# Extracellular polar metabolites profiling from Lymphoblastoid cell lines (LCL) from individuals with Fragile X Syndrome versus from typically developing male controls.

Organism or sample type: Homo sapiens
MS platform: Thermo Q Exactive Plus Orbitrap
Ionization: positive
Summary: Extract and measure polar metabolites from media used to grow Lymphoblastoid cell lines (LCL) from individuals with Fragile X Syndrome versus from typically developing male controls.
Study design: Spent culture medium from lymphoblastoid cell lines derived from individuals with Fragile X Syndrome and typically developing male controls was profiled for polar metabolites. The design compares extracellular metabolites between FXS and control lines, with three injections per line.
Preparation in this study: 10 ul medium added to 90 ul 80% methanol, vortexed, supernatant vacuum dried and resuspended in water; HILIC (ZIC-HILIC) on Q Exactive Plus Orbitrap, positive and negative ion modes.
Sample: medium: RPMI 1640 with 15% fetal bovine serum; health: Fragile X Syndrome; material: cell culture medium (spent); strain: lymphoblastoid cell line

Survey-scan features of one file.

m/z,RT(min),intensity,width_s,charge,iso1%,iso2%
131.082,11.62,3.0e4,25,-,-,-
474.312,11.62,2.8e4,26,-,-,-
136.112,11.64,2.7e4,18,-,-,-
195.059,11.66,1.5e5,36,-,-,-
240.142,11.66,3.4e4,60,-,-,-
130.164,11.66,3.0e4,10,-,-,-
122.060,11.66,2.7e4,38,-,-,-
178.058,11.66,2.5e4,34,-,-,-
610.183,11.66,2.2e4,15,-,-,-
253.043,11.69,6.9e4,38,-,-,-
186.149,11.69,2.3e4,13,-,-,-
165.102,11.69,2.3e4,22,-,-,-
314.084,11.71,1.8e5,22,-,-,-
229.009,11.71,3.9e4,18,-,-,-
394.996,11.71,3.5e4,29,-,-,-
198.091,11.71,3.4e4,31,-,-,-
206.190,11.71,2.8e4,13,-,-,-
169.097,11.71,2.5e4,38,-,-,-
275.025,11.74,8.6e4,36,-,-,-
217.053,11.74,7.3e4,23,-,-,-
74.095,11.74,6.8e4,36,-,-,-
313.175,11.74,3.8e4,77,-,-,-
181.122,11.74,2.2e4,16,-,-,-
235.051,11.76,5.9e4,22,-,-,-
297.007,11.76,3.3e4,18,-,-,-
137.071,11.76,3.0e4,32,-,-,-
152.107,11.76,2.7e4,10,-,-,-
137.082,11.76,2.3e4,18,-,-,-
244.097,11.79,9.8e4,105,-,-,-
123.080,11.79,2.4e4,34,-,-,-
166.123,11.79,2.1e4,10,-,-,-
144.065,11.81,5.5e4,150,-,-,-
111.020,11.81,3.4e4,12,-,-,-
301.023,11.81,2.4e4,13,-,-,-
331.006,11.81,2.2e4,10,-,-,-
189.134,11.83,3.6e5,20,1,8,-
281.938,11.83,2.4e4,35,-,-,-
221.074,11.83,2.3e4,9,-,-,-
206.067,11.86,3.1e4,47,-,-,-
144.102,11.88,1.7e5,20,-,-,-
137.107,11.88,3.9e4,39,-,-,-
74.091,11.88,2.8e4,9,-,-,-
195.138,11.88,2.5e4,18,-,-,-
132.065,11.91,3.6e5,9,-,-,-
110.071,11.91,2.8e5,228,-,-,-
148.060,11.91,2.0e5,9,-,-,-
162.112,11.91,1.8e5,9,-,-,-
203.150,11.91,1.4e5,26,-,-,-
168.069,11.91,1.2e5,42,-,-,-
170.081,11.91,1.0e5,6,-,-,-
74.095,11.91,7.5e4,19,-,-,-
143.118,11.91,7.4e4,15,-,-,-
182.081,11.91,6.4e4,16,-,-,-
388.120,11.91,4.7e4,57,-,-,-
102.055,11.91,4.5e4,15,-,-,-
146.117,11.91,4.3e4,9,-,-,-
183.110,11.91,3.6e4,12,-,-,-
502.315,11.91,3.2e4,50,-,-,-
101.116,11.91,3.1e4,82,-,-,-
168.138,11.91,3.0e4,12,-,-,-
108.056,11.91,2.9e4,39,-,-,-
131.090,11.91,2.8e4,19,-,-,-
158.081,11.91,2.7e4,66,-,-,-
340.267,11.91,2.7e4,15,-,-,-
108.081,11.91,2.6e4,29,-,-,-
210.196,11.91,2.5e4,29,-,-,-
96.056,11.91,2.5e4,13,-,-,-
206.139,11.91,2.4e4,12,-,-,-
157.170,11.91,2.1e4,10,-,-,-
156.149,11.93,5.1e4,23,-,-,-
133.061,11.93,4.8e4,34,-,-,-
365.105,11.93,3.7e4,56,-,-,-
357.249,11.93,3.6e4,19,-,-,-
188.107,11.93,3.5e4,58,-,-,-
205.118,11.93,3.3e4,18,-,-,-
188.129,11.93,2.8e4,12,-,-,-
126.077,11.93,2.4e4,40,-,-,-
175.119,11.96,2.6e5,7,-,-,-
208.118,11.96,8.9e4,6,-,-,-
188.139,11.96,5.3e4,16,-,-,-
708.509,11.96,4.6e4,70,-,-,-
224.111,11.96,4.3e4,63,-,-,-
186.196,11.96,3.7e4,40,-,-,-
164.920,11.96,3.7e4,20,-,-,-
200.012,11.96,2.8e4,19,-,-,-
205.092,11.98,3.0e4,12,-,-,-
160.097,11.98,2.8e4,35,-,-,-
230.102,11.98,2.5e4,16,-,-,-
198.123,11.98,2.4e4,16,-,-,-
157.080,12.01,3.1e4,23,-,-,-
99.100,12.01,2.9e4,45,-,-,-
127.123,12.03,3.9e4,44,-,-,-
164.128,12.03,3.4e4,60,-,-,-
105.034,12.03,3.2e4,85,-,-,-
165.051,12.03,2.7e4,18,-,-,-
237.954,12.05,4.3e4,76,-,-,-
130.164,12.05,3.8e4,48,-,-,-
238.952,12.05,2.9e4,42,-,-,-
284.888,12.05,2.6e4,31,-,-,-
153.139,12.05,2.4e4,28,-,-,-
211.107,12.05,2.4e4,18,-,-,-
157.994,12.08,4.8e4,45,-,-,-
88.079,12.08,4.1e4,7,-,-,-
183.974,12.08,3.3e4,35,-,-,-
232.169,12.08,2.5e4,28,-,-,-
113.112,12.08,2.3e4,18,-,-,-
107.967,12.08,2.3e4,12,-,-,-
139.075,12.08,2.2e4,15,-,-,-
164.930,12.10,2.4e5,50,-,-,-
151.035,12.10,4.6e4,88,-,-,-
166.097,12.10,2.7e4,42,-,-,-
197.153,12.10,2.2e4,13,-,-,-
203.006,12.13,1.7e5,60,-,-,-
180.138,12.13,3.5e4,51,-,-,-
167.118,12.13,3.4e4,53,-,-,-
141.113,12.13,3.3e4,26,-,-,-
214.099,12.13,2.7e4,20,-,-,-
163.123,12.13,2.5e4,18,-,-,-
236.998,12.13,2.4e4,18,-,-,-
223.954,12.15,9.0e4,42,-,-,-
181.031,12.15,5.0e4,72,-,-,-
286.237,12.15,4.4e4,111,-,-,-
303.920,12.15,3.6e4,37,-,-,-
154.123,12.15,3.4e4,70,-,-,-
196.064,12.15,2.7e4,32,-,-,-
121.076,12.15,2.3e4,28,-,-,-
195.138,12.15,2.3e4,7,-,-,-
161.096,12.18,4.1e4,130,-,-,-
234.185,12.18,3.6e4,79,-,-,-
373.321,12.18,2.6e4,38,-,-,-
154.097,12.18,2.6e4,20,-,-,-
181.014,12.18,2.4e4,9,-,-,-
216.878,12.18,2.4e4,26,-,-,-
226.904,12.18,2.2e4,16,-,-,-
234.918,12.18,2.1e4,13,-,-,-
97.992,12.20,4.0e4,130,-,-,-
124.059,12.20,2.9e4,35,-,-,-
155.047,12.20,2.9e4,18,-,-,-
199.996,12.20,2.3e4,16,-,-,-
122.006,12.23,1.1e5,47,-,-,-
177.102,12.23,1.0e5,47,-,-,-
201.972,12.23,9.8e4,45,-,-,-
186.912,12.23,7.2e4,37,-,-,-
144.927,12.23,6.8e4,47,-,-,-
190.097,12.23,3.7e4,41,-,-,-
760.218,12.23,3.5e4,44,-,-,-
214.981,12.23,3.5e4,51,-,-,-
180.904,12.23,3.0e4,37,-,-,-
136.112,12.23,2.9e4,28,-,-,-
267.173,12.25,1.1e5,76,-,-,-
236.957,12.25,6.5e4,48,-,-,-
146.092,12.25,3.3e4,23,-,-,-
204.007,12.25,3.2e4,13,-,-,-
244.902,12.25,3.1e4,15,-,-,-
126.074,12.25,2.5e4,13,-,-,-
160.152,12.25,2.5e4,9,-,-,-
133.133,12.25,2.3e4,32,-,-,-
186.944,12.27,8.5e4,31,-,-,-
285.200,12.27,4.2e4,64,-,-,-
130.164,12.27,4.1e4,32,-,-,-
251.185,12.27,2.4e4,57,-,-,-
429.278,12.27,2.2e4,13,-,-,-
487.213,12.30,7.2e4,16,-,-,-
222.920,12.30,6.3e4,40,-,-,-
252.144,12.30,3.3e4,48,-,-,-
120.972,12.32,6.2e4,53,-,-,-
165.070,12.32,3.5e4,83,-,-,-
226.936,12.32,3.1e4,20,-,-,-
258.939,12.32,2.9e4,34,-,-,-
107.967,12.32,2.7e4,6,-,-,-
104.037,12.32,2.6e4,29,-,-,-
325.160,12.35,1.1e5,18,-,-,-
130.154,12.35,3.8e4,67,-,-,-
184.889,12.35,2.9e4,12,-,-,-
113.103,12.35,2.4e4,13,-,-,-
296.074,12.37,3.2e4,50,-,-,-
347.142,12.37,3.0e4,10,-,-,-
188.129,12.37,2.4e4,13,-,-,-
179.126,12.40,3.0e4,42,-,-,-
236.149,12.40,2.2e4,26,-,-,-
130.155,12.42,3.7e4,19,-,-,-
168.102,12.44,2.5e4,18,-,-,-
519.370,12.47,3.7e4,54,-,-,-
709.512,12.47,2.8e4,10,-,-,-
102.066,12.47,2.3e4,15,-,-,-
189.134,12.49,1.6e5,18,-,-,-
255.097,12.49,5.4e4,35,-,-,-
190.050,12.49,3.0e4,39,-,-,-
213.094,12.49,2.6e4,16,-,-,-
243.025,12.49,2.5e4,10,-,-,-
212.105,12.52,4.9e4,15,-,-,-
365.105,12.52,4.3e4,35,-,-,-
235.080,12.52,3.9e4,16,-,-,-
195.138,12.52,3.3e4,13,-,-,-
311.022,12.52,3.3e4,19,-,-,-
202.107,12.52,3.2e4,57,-,-,-
244.022,12.52,3.1e4,6,-,-,-
140.070,12.52,3.1e4,64,-,-,-
133.101,12.52,3.1e4,39,-,-,-
246.054,12.52,2.9e4,12,-,-,-
138.102,12.52,2.7e4,10,-,-,-
231.069,12.54,9.4e4,26,-,-,-
130.091,12.54,5.3e4,10,-,-,-
173.128,12.54,4.4e4,22,-,-,-
435.146,12.54,4.2e4,12,-,-,-
108.057,12.54,2.9e4,15,-,-,-
165.102,12.54,2.8e4,42,-,-,-
169.095,12.57,3.3e5,18,-,-,-
358.200,12.57,1.8e5,13,-,-,-
250.051,12.57,1.4e5,25,-,-,-
315.187,12.57,8.3e4,15,-,-,-
251.135,12.57,6.6e4,19,-,-,-
89.108,12.57,6.2e4,72,-,-,-
289.041,12.57,6.2e4,25,-,-,-
377.161,12.57,4.3e4,12,-,-,-
152.107,12.57,3.8e4,41,-,-,-
204.134,12.57,3.6e4,15,-,-,-
252.144,12.57,3.1e4,23,-,-,-
88.095,12.57,2.8e4,61,-,-,-
457.127,12.57,2.7e4,9,-,-,-
119.090,12.57,2.5e4,9,-,-,-
210.108,12.59,1.4e5,19,-,-,-
131.086,12.59,1.2e5,9,-,-,-
101.108,12.59,1.0e5,19,-,-,-
148.110,12.59,9.8e4,15,-,-,-
249.067,12.59,8.7e4,23,-,-,-
337.169,12.59,8.1e4,16,-,-,-
311.035,12.59,7.9e4,20,-,-,-
359.164,12.59,7.5e4,15,-,-,-
267.058,12.59,5.6e4,26,-,-,-
289.053,12.59,5.4e4,19,-,-,-
315.038,12.59,2.9e4,20,-,-,-
185.069,12.59,2.7e4,7,-,-,-
209.074,12.61,1.8e5,23,-,-,-
112.076,12.61,1.0e5,22,-,-,-
244.059,12.61,5.7e4,22,-,-,-
358.233,12.61,3.6e4,64,-,-,-
196.126,12.61,3.5e4,101,-,-,-
163.123,12.61,3.5e4,32,-,-,-
368.220,12.61,3.4e4,12,-,-,-
180.138,12.61,3.2e4,26,-,-,-
155.047,12.61,3.1e4,7,-,-,-
322.991,12.61,2.8e4,15,-,-,-
246.181,12.64,3.3e5,16,1,15,-
186.196,12.64,2.4e4,13,-,-,-
174.124,12.66,6.7e4,13,-,-,-
297.040,12.66,3.8e4,18,-,-,-
686.200,12.66,3.1e4,36,-,-,-
200.201,12.69,4.3e4,158,-,-,-
195.138,12.69,3.0e4,16,-,-,-
152.082,12.69,3.0e4,17,-,-,-
212.105,12.71,3.9e4,7,-,-,-
222.920,12.71,3.6e4,13,-,-,-
161.096,12.74,3.8e4,23,-,-,-
206.139,12.74,2.9e4,35,-,-,-
232.169,12.74,2.9e4,13,-,-,-
215.158,12.76,3.0e4,69,-,-,-
121.040,12.76,2.6e4,13,-,-,-
188.129,12.76,2.6e4,7,-,-,-
165.067,12.78,6.9e4,121,-,-,-
214.099,12.78,4.0e4,31,-,-,-
127.123,12.78,4.0e4,32,-,-,-
214.981,12.78,2.7e4,12,-,-,-
150.091,12.81,4.4e4,64,-,-,-
113.060,12.81,3.6e4,47,-,-,-
141.113,12.81,3.5e4,10,-,-,-
110.097,12.81,2.8e4,9,-,-,-
79.022,12.81,2.7e4,20,-,-,-
212.212,12.81,2.6e4,13,-,-,-
164.107,12.83,3.9e4,70,-,-,-
108.058,12.83,2.7e4,15,-,-,-
198.123,12.86,3.0e4,44,-,-,-
129.113,12.91,5.0e4,13,-,-,-
339.029,12.91,3.0e4,7,-,-,-
164.128,12.91,2.9e4,13,-,-,-
206.190,12.91,2.9e4,25,-,-,-
317.059,12.93,1.2e5,36,-,-,-
137.107,12.93,4.2e4,39,-,-,-
317.047,12.95,6.0e4,22,-,-,-
277.073,12.95,5.3e4,36,-,-,-
295.065,12.95,4.6e4,12,-,-,-
148.087,12.95,4.5e4,22,-,-,-
259.075,12.95,3.9e4,12,-,-,-
168.123,12.95,3.8e4,17,-,-,-
200.012,12.95,3.7e4,9,-,-,-
126.077,12.95,3.5e4,26,-,-,-
196.126,12.95,3.4e4,9,-,-,-
116.126,12.98,1.3e5,158,-,-,-
325.046,12.98,3.5e4,10,-,-,-
153.091,12.98,3.4e4,67,-,-,-
339.041,12.98,2.9e4,14,-,-,-
74.095,13.00,1.1e5,35,-,-,-
253.020,13.00,7.7e4,36,-,-,-
491.171,13.00,7.2e4,23,-,-,-
239.116,13.00,6.4e4,22,-,-,-
175.151,13.03,1.1e5,22,-,-,-
175.102,13.03,1.1e5,17,-,-,-
131.129,13.03,8.9e4,9,-,-,-
133.105,13.03,5.8e4,41,-,-,-
415.163,13.03,4.5e4,23,-,-,-
175.109,13.05,3.8e5,33,-,-,-
179.090,13.05,3.5e5,30,-,-,-
175.192,13.05,1.3e5,12,-,-,-
175.043,13.05,1.2e5,25,-,-,-
407.145,13.05,9.6e4,22,-,-,-
471.137,13.05,5.5e4,17,-,-,-
741.412,13.05,5.3e4,12,-,-,-
368.195,13.05,5.3e4,14,-,-,-
273.063,13.05,5.2e4,26,-,-,-
163.123,13.05,3.9e4,17,-,-,-
313.175,13.05,3.4e4,17,-,-,-
405.150,13.07,2.4e5,22,-,-,-
393.181,13.07,1.4e5,26,1,27,-
237.081,13.07,1.3e5,41,-,-,-
567.305,13.07,8.8e4,16,-,-,-
87.079,13.07,4.3e4,13,-,-,-
295.078,13.07,3.9e4,35,-,-,-
214.099,13.07,3.5e4,14,-,-,-
393.194,13.10,2.9e5,22,-,-,-
371.199,13.10,2.6e5,20,1,20,-
114.103,13.10,2.2e5,26,-,-,-
523.341,13.10,1.8e5,16,-,-,-
406.147,13.10,1.2e5,23,-,-,-
545.324,13.10,1.2e5,16,-,-,-
272.065,13.10,8.1e4,22,-,-,-
579.261,13.10,6.1e4,10,-,-,-
697.452,13.10,5.5e4,7,-,-,-
108.057,13.10,5.2e4,16,-,-,-
708.508,13.10,4.3e4,29,-,-,-
73.063,13.10,4.1e4,13,-,-,-
157.108,13.12,3.9e5,26,-,-,-
213.074,13.12,1.3e5,26,-,-,-
719.432,13.12,8.3e4,13,-,-,-
168.066,13.12,4.4e4,46,-,-,-
167.107,13.12,3.9e4,82,-,-,-
165.102,13.12,3.7e4,57,-,-,-
175.134,13.15,1.9e5,19,-,-,-
175.138,13.15,1.2e5,17,-,-,-
220.106,13.15,6.2e4,22,-,-,-
201.134,13.15,5.0e4,13,-,-,-
235.056,13.17,6.7e4,30,-,-,-
175.077,13.17,6.5e4,20,-,-,-
240.112,13.17,6.4e4,27,-,-,-
140.070,13.17,4.3e4,30,-,-,-
235.098,13.17,4.2e4,23,-,-,-
238.114,13.20,3.5e5,30,-,-,-
175.095,13.20,2.6e5,22,-,-,-
175.136,13.20,1.5e5,26,-,-,-
175.046,13.20,1.2e5,23,-,-,-
175.147,13.20,7.9e4,10,-,-,-
427.131,13.20,7.1e4,23,-,-,-
220.086,13.20,6.2e4,33,-,-,-
215.175,13.20,4.3e4,45,-,-,-
159.149,13.22,2.1e5,99,-,-,-
198.104,13.22,1.5e5,30,-,-,-
175.194,13.22,1.4e5,14,-,-,-
180.074,13.22,1.3e5,27,-,-,-
146.165,13.22,5.3e4,62,-,-,-
259.062,13.22,5.1e4,20,-,-,-
170.081,13.22,4.0e4,66,-,-,-
89.073,13.22,2.9e4,57,-,-,-
415.176,13.24,7.7e4,27,-,-,-
428.129,13.24,6.1e4,25,-,-,-
127.123,13.24,4.1e4,16,-,-,-
130.123,13.24,3.9e4,64,-,-,-
396.227,13.24,3.8e4,30,-,-,-
101.116,13.24,3.1e4,14,-,-,-
84.056,13.24,3.1e4,10,-,-,-
148.087,13.27,3.0e4,9,-,-,-
241.064,13.32,6.9e4,39,-,-,-
339.041,13.32,4.1e4,13,-,-,-
339.028,13.32,4.0e4,10,-,-,-
219.070,13.32,4.0e4,28,-,-,-
250.051,13.32,3.9e4,39,-,-,-
164.128,13.32,3.0e4,7,-,-,-
131.129,13.34,1.9e5,39,-,-,-
145.108,13.34,1.6e5,22,-,-,-
259.075,13.34,4.6e4,19,-,-,-
251.185,13.36,2.7e4,13,-,-,-
133.101,13.36,2.6e4,20,-,-,-
129.113,13.39,6.0e4,44,-,-,-
131.090,13.39,2.9e4,9,-,-,-
188.107,13.39,2.3e4,7,-,-,-
71.050,13.41,4.2e4,164,-,-,-
165.070,13.41,3.7e4,50,-,-,-
232.169,13.41,2.5e4,20,-,-,-
185.164,13.44,4.2e4,23,-,-,-
74.076,13.44,2.2e4,13,-,-,-
231.218,13.46,2.5e5,52,1,16,-
179.126,13.46,2.7e4,19,-,-,-
213.148,13.46,2.4e4,18,-,-,-
168.025,13.49,3.0e4,7,-,-,-
108.057,13.49,2.4e4,23,-,-,-
74.095,13.51,9.7e4,31,-,-,-
842.639,13.51,3.8e4,10,-,-,-
236.149,13.53,3.2e4,12,-,-,-
108.081,13.53,3.0e4,13,-,-,-
147.065,13.56,3.4e4,48,-,-,-
181.014,13.56,2.9e4,34,-,-,-
142.097,13.56,2.6e4,19,-,-,-
